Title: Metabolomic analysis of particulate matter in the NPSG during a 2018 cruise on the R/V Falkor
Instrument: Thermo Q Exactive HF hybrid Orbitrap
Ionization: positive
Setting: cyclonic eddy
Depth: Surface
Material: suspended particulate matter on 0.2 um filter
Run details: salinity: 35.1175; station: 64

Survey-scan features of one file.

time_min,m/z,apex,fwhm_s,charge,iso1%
13.23,496.866,6.9e4,33,-,-
13.23,593.503,6.7e4,10,-,-
13.23,177.054,6.2e4,65,-,-
13.23,710.474,5.1e4,25,1,72
13.23,652.977,4.9e4,16,-,-
13.23,254.962,4.7e4,18,-,-
13.23,395.952,3.8e4,8,-,-
13.23,295.988,3.6e4,13,-,-
13.23,102.022,3.6e4,6,-,-
13.23,269.926,3.3e4,6,-,-
13.25,236.985,1.5e5,54,-,-
13.25,195.959,6.9e4,51,-,-
13.25,168.102,5.6e4,183,-,-
13.25,178.123,4.6e4,52,-,-
13.25,122.071,3.8e4,9,-,-
13.26,712.953,2.0e5,33,-,-
13.26,448.899,1.9e5,31,-,-
13.26,139.112,1.6e5,517,-,-
13.26,241.003,1.3e5,63,-,-
13.26,710.994,6.2e4,20,-,-
13.26,882.967,3.8e4,6,-,-
13.26,265.144,3.2e4,8,-,-
13.26,336.326,3.1e4,4,-,-
13.28,136.022,5.5e4,105,-,-
13.28,141.054,4.2e4,11,-,-
13.28,299.185,4.0e4,8,-,-
13.28,237.112,3.3e4,7,-,-
13.29,75.100,5.0e4,35,-,-
13.29,105.954,3.8e4,15,-,-
13.31,272.149,3.4e4,7,-,-
13.32,261.997,4.2e4,7,-,-
13.32,83.086,4.1e4,14,-,-
13.32,222.149,3.2e4,12,-,-
13.34,274.274,4.9e4,474,-,-
13.34,159.117,3.1e4,7,-,-
13.36,198.149,4.3e4,154,-,-
13.36,357.191,3.5e4,9,-,-
13.37,225.112,1.3e5,398,-,-
13.37,261.005,4.0e4,15,-,-
13.39,192.102,3.5e4,7,-,-
13.43,257.138,1.0e5,421,-,-
13.43,472.878,7.6e4,54,-,-
13.43,166.086,7.5e4,262,-,-
13.43,130.967,4.4e4,34,-,-
13.43,123.965,3.5e4,18,-,-
13.43,225.207,3.3e4,8,-,-
13.43,96.089,3.3e4,7,-,-
13.43,203.092,3.3e4,11,-,-
13.45,145.986,1.0e5,588,-,-
13.45,154.086,8.9e4,422,-,-
13.45,151.075,8.1e4,395,-,-
13.45,599.955,6.5e4,38,-,-
13.45,154.123,5.0e4,226,-,-
13.45,327.180,4.7e4,21,-,-
13.45,275.149,4.5e4,7,-,-
13.45,221.117,4.3e4,56,-,-
13.45,118.123,4.2e4,19,-,-
13.45,295.191,4.1e4,29,-,-
13.45,184.073,3.9e4,18,-,-
13.46,229.107,5.9e4,305,-,-
13.46,161.096,5.7e4,502,-,-
13.46,149.060,3.9e4,10,-,-
13.46,173.117,3.1e4,15,-,-
13.48,241.155,3.8e4,17,-,-
13.49,214.144,3.8e4,8,-,-
13.49,153.102,3.2e4,6,-,-
13.54,310.310,5.5e4,206,-,-
13.54,140.107,3.5e4,10,-,-
13.54,199.181,3.3e4,7,-,-
13.56,196.097,4.3e4,77,-,-
13.56,102.022,3.9e4,13,-,-
13.56,122.105,3.6e4,14,-,-
13.57,292.139,3.9e4,31,-,-
13.59,177.127,7.1e4,389,-,-
13.59,177.091,5.9e4,128,-,-
13.59,108.081,3.7e4,20,-,-
13.60,390.212,3.8e4,7,-,-
13.62,372.926,2.9e5,12,-,-
13.62,274.910,2.6e5,9,-,-
13.62,223.945,2.1e5,12,-,-
13.62,101.071,1.9e5,9,-,-
13.62,281.920,1.8e5,9,-,-
13.62,120.957,1.6e5,8,-,-
13.62,376.849,1.6e5,9,-,-
13.62,303.902,1.5e5,12,-,-
13.62,139.979,1.3e5,8,-,-
13.62,475.837,1.1e5,56,-,-
13.62,254.973,8.9e4,9,-,-
13.62,147.076,6.9e4,16,-,-
13.62,105.043,6.5e4,6,-,-
13.62,100.040,6.0e4,17,-,-
13.63,277.199,3.9e4,15,-,-
13.65,179.010,2.1e5,45,-,-
13.65,181.170,1.0e5,515,-,-
13.65,398.910,6.0e4,49,-,-
13.65,355.887,5.0e4,16,-,-
13.66,103.051,8.3e4,7,-,-
13.66,226.976,7.7e4,22,-,-
13.66,338.924,4.4e4,9,-,-
13.68,311.185,6.2e4,281,-,-
13.68,266.007,5.4e4,52,-,-
13.68,302.160,5.4e4,220,-,-
13.68,287.149,4.8e4,129,-,-
13.68,244.191,4.2e4,316,-,-
13.68,265.143,3.4e4,10,-,-
13.69,137.096,2.9e5,550,-,-
13.69,470.881,2.8e5,55,-,-
13.69,396.914,2.3e5,19,1,18
13.69,322.946,1.9e5,13,-,-
13.69,199.097,1.7e5,430,-,-
13.69,229.143,1.3e5,428,-,-
13.69,267.159,9.4e4,301,-,-
13.69,125.107,9.2e4,107,-,-
13.69,240.957,8.8e4,21,-,-
13.69,585.876,8.1e4,54,-,-
13.69,112.051,7.9e4,276,-,-
13.69,299.930,7.2e4,12,-,-
13.69,341.196,6.9e4,93,-,-
13.69,123.092,6.6e4,356,-,-
13.69,316.175,6.5e4,76,-,-
13.69,163.112,6.5e4,368,-,-
13.69,327.180,5.7e4,75,-,-
13.69,486.859,5.6e4,20,-,-
13.69,316.212,5.5e4,118,-,-
13.69,284.295,5.2e4,129,-,-
13.69,232.118,5.0e4,9,-,-
13.69,187.144,4.9e4,253,-,-
13.69,207.138,4.9e4,67,-,-
13.69,237.112,4.9e4,10,-,-
13.69,436.254,4.5e4,23,-,-
13.69,313.143,4.3e4,34,-,-
13.69,253.180,3.9e4,53,-,-
13.69,183.113,3.7e4,13,-,-
13.71,126.103,2.7e5,5,-,-
13.71,125.071,1.7e5,84,-,-
13.71,122.071,1.3e5,6,-,-
13.71,253.143,1.0e5,400,-,-
13.71,297.898,7.6e4,21,-,-
13.71,136.087,5.9e4,8,-,-
13.71,165.114,5.5e4,80,-,-
13.71,138.055,4.5e4,55,-,-
13.71,153.077,4.2e4,8,-,-
13.71,251.164,4.1e4,45,-,-
13.72,297.170,5.0e4,445,-,-
13.72,214.144,3.9e4,8,-,-
13.74,185.117,1.0e5,471,-,-
13.74,242.139,4.4e4,219,-,-
13.74,224.128,4.0e4,20,-,-
13.74,221.153,3.0e4,8,-,-
13.76,197.117,1.5e5,474,-,-
13.76,251.985,1.0e5,81,-,-
13.76,147.984,5.8e4,456,-,-
13.76,183.138,5.6e4,388,-,-
13.76,292.139,5.5e4,70,-,-
13.76,350.181,4.7e4,235,-,-
13.76,227.092,4.3e4,49,-,-
13.76,142.123,4.1e4,28,-,-
13.76,243.207,3.0e4,5,-,-
13.77,276.196,2.2e5,591,-,-
13.77,213.149,8.8e4,433,-,-
13.77,285.170,7.8e4,343,-,-
13.77,179.143,5.3e4,182,-,-
13.77,266.160,3.6e4,4,-,-
13.79,172.097,5.3e4,272,-,-
13.79,96.089,4.8e4,179,-,-
13.79,336.326,3.5e4,8,-,-
13.82,330.191,3.2e4,20,-,-
13.83,198.149,4.3e4,79,-,-
13.83,137.132,3.5e4,13,-,-
13.83,167.047,3.2e4,12,-,-
13.85,103.087,2.4e5,5,-,-
13.85,130.098,2.0e5,7,-,-
13.85,127.087,1.8e5,6,-,-
13.85,102.067,1.8e5,8,-,-
13.85,99.056,1.6e5,50,-,-
13.85,117.103,1.2e5,6,-,-
13.85,128.118,6.5e4,10,-,-
13.85,84.045,5.4e4,119,-,-
13.85,103.051,4.9e4,8,-,-
13.85,184.181,4.7e4,265,-,-
13.85,225.980,4.6e4,10,-,-
13.85,249.185,4.1e4,39,-,-
13.85,279.158,3.9e4,90,-,-
13.87,112.076,2.3e5,353,-,-
13.87,109.076,2.2e5,5,-,-
13.87,113.071,2.2e5,6,-,-
13.87,140.082,1.7e5,5,-,-
13.87,95.061,1.4e5,9,-,-
13.87,112.087,1.3e5,10,-,-
13.87,99.092,1.3e5,5,-,-
13.87,111.056,1.3e5,64,-,-
13.87,114.103,1.2e5,6,-,-
13.87,166.098,8.7e4,8,-,-
13.87,152.082,8.6e4,10,-,-
13.87,136.087,7.9e4,8,-,-
13.87,139.086,6.1e4,53,-,-
13.87,83.050,5.2e4,160,-,-
13.87,153.077,4.8e4,7,-,-
13.88,179.107,2.0e5,465,-,-
13.88,215.128,1.5e5,433,-,-
